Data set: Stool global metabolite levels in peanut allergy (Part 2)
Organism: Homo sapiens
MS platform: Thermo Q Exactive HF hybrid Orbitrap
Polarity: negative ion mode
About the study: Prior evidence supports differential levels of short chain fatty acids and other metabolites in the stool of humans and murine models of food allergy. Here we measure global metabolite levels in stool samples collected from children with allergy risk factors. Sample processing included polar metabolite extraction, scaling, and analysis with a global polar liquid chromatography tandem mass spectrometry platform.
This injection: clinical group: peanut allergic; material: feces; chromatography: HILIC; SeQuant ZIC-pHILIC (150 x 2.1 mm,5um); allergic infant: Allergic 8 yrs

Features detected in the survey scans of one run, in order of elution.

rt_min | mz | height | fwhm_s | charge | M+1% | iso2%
5.34 | 212.1229 | 5.0e4 | 18 | - | - | -
5.34 | 167.0342 | 4.9e4 | 13 | - | - | -
5.34 | 146.0814 | 4.8e4 | 6 | - | - | -
5.34 | 129.0912 | 4.6e4 | 8 | - | - | -
5.36 | 190.0532 | 7.9e4 | 9 | - | - | -
5.36 | 229.1076 | 7.7e4 | 33 | - | - | -
5.36 | 123.9012 | 7.0e4 | 20 | - | - | -
5.36 | 157.0611 | 6.7e4 | 17 | - | - | -
5.36 | 239.0921 | 6.3e4 | 27 | - | - | -
5.36 | 148.0809 | 6.2e4 | 9 | - | - | -
5.36 | 213.0398 | 5.3e4 | 17 | - | - | -
5.36 | 289.1656 | 5.1e4 | 70 | - | - | -
5.36 | 224.1036 | 4.9e4 | 18 | - | - | -
5.36 | 198.0772 | 4.9e4 | 21 | - | - | -
5.36 | 219.1234 | 4.6e4 | 29 | - | - | -
5.39 | 133.9910 | 1.7e5 | 9 | - | - | -
5.39 | 142.0810 | 8.5e4 | 12 | - | - | -
5.39 | 509.3118 | 6.4e4 | 51 | - | - | -
5.39 | 99.0443 | 4.4e4 | 18 | - | - | -
5.41 | 161.0986 | 1.0e5 | 39 | 3 | 34 | -
5.41 | 119.0348 | 7.3e4 | 11 | - | - | -
5.41 | 135.0730 | 7.0e4 | 21 | - | - | -
5.41 | 189.1125 | 7.0e4 | 37 | - | - | -
5.41 | 233.6030 | 6.5e4 | 12 | - | - | -
5.41 | 231.0873 | 5.9e4 | 16 | - | - | -
5.41 | 131.0706 | 5.8e4 | 13 | - | - | -
5.41 | 87.0080 | 5.4e4 | 6 | - | - | -
5.41 | 201.0396 | 4.6e4 | 18 | - | - | -
5.41 | 199.1695 | 4.4e4 | 13 | - | - | -
5.43 | 170.1048 | 1.2e5 | 24 | - | - | -
5.43 | 175.0240 | 8.4e4 | 17 | - | - | -
5.43 | 253.0716 | 6.8e4 | 21 | - | - | -
5.43 | 145.7507 | 6.6e4 | 24 | - | - | -
5.43 | 116.0708 | 4.6e4 | 23 | - | - | -
5.45 | 316.0825 | 2.7e5 | 23 | 1 | 19 | -
5.45 | 235.6186 | 1.4e5 | 27 | 2 | 23 | -
5.45 | 511.3274 | 8.7e4 | 43 | 1 | 37 | -
5.45 | 319.1296 | 6.8e4 | 47 | - | - | -
5.45 | 96.9688 | 6.3e4 | 13 | - | - | -
5.45 | 191.0996 | 6.2e4 | 8 | - | - | -
5.45 | 172.0609 | 5.0e4 | 16 | - | - | -
5.45 | 177.0409 | 4.2e4 | 18 | - | - | -
5.45 | 95.9791 | 4.2e4 | 40 | - | - | -
5.47 | 254.1520 | 1.7e5 | 42 | 2 | 32 | -
5.47 | 117.0548 | 1.1e5 | 7 | - | - | -
5.47 | 250.1571 | 7.9e4 | 27 | - | - | -
5.47 | 123.0266 | 5.8e4 | 28 | - | - | -
5.47 | 85.0285 | 5.8e4 | 16 | - | - | -
5.47 | 301.1081 | 5.3e4 | 26 | - | - | -
5.47 | 154.0137 | 4.8e4 | 12 | - | - | -
5.47 | 178.0917 | 4.8e4 | 46 | - | - | -
5.47 | 185.0814 | 4.7e4 | 71 | - | - | -
5.47 | 155.0950 | 4.6e4 | 10 | - | - | -
5.47 | 139.0031 | 4.4e4 | 18 | - | - | -
5.47 | 151.7547 | 4.4e4 | 12 | - | - | -
5.49 | 119.0354 | 2.4e5 | 12 | - | - | -
5.49 | 135.0732 | 1.0e5 | 20 | - | - | -
5.49 | 154.0867 | 9.5e4 | 12 | - | - | -
5.49 | 144.0661 | 9.2e4 | 16 | - | - | -
5.49 | 192.0674 | 8.2e4 | 25 | - | - | -
5.49 | 170.0937 | 7.8e4 | 10 | - | - | -
5.49 | 227.0667 | 7.3e4 | 28 | - | - | -
5.49 | 129.0551 | 7.3e4 | 21 | - | - | -
5.49 | 255.6617 | 7.3e4 | 44 | - | - | -
5.49 | 126.9523 | 7.0e4 | 11 | - | - | -
5.49 | 197.0675 | 6.9e4 | 29 | - | - | -
5.49 | 146.0818 | 6.6e4 | 18 | - | - | -
5.49 | 257.0664 | 6.3e4 | 28 | - | - | -
5.49 | 131.0708 | 6.2e4 | 5 | - | - | -
5.49 | 182.0819 | 5.4e4 | 31 | - | - | -
5.49 | 199.1154 | 5.0e4 | 16 | - | - | -
5.51 | 214.1080 | 1.4e5 | 51 | - | - | -
5.51 | 234.6107 | 1.3e5 | 39 | - | - | -
5.51 | 367.1760 | 1.0e5 | 25 | - | - | -
5.51 | 217.1077 | 8.5e4 | 44 | - | - | -
5.51 | 161.0986 | 7.9e4 | 32 | - | - | -
5.51 | 130.0866 | 7.2e4 | 18 | - | - | -
5.51 | 159.7547 | 7.1e4 | 25 | - | - | -
5.51 | 124.0396 | 6.9e4 | 11 | - | - | -
5.51 | 114.9355 | 6.9e4 | 37 | - | - | -
5.51 | 166.0504 | 5.9e4 | 15 | - | - | -
5.51 | 142.0813 | 5.9e4 | 12 | - | - | -
5.51 | 160.7611 | 5.4e4 | 39 | - | - | -
5.51 | 240.1317 | 4.8e4 | 23 | - | - | -
5.51 | 154.0143 | 4.6e4 | 12 | - | - | -
5.53 | 135.0444 | 8.1e4 | 22 | - | - | -
5.53 | 123.9014 | 6.9e4 | 11 | - | - | -
5.53 | 235.0643 | 6.1e4 | 31 | - | - | -
5.55 | 169.0986 | 2.8e5 | 35 | 3 | 23 | -
5.55 | 472.2452 | 7.6e4 | 25 | - | - | -
5.55 | 149.0890 | 5.3e4 | 12 | - | - | -
5.58 | 156.0661 | 2.8e5 | 28 | - | - | -
5.58 | 117.0550 | 1.0e5 | 18 | - | - | -
5.58 | 190.0538 | 8.9e4 | 28 | - | - | -
5.58 | 121.9993 | 4.3e4 | 24 | - | - | -
5.60 | 198.0404 | 8.9e4 | 24 | - | - | -
5.60 | 154.0865 | 7.2e4 | 12 | - | - | -
5.60 | 151.7547 | 5.1e4 | 13 | - | - | -
5.62 | 161.0451 | 1.0e5 | 28 | - | - | -
5.62 | 171.1022 | 8.7e4 | 57 | - | - | -
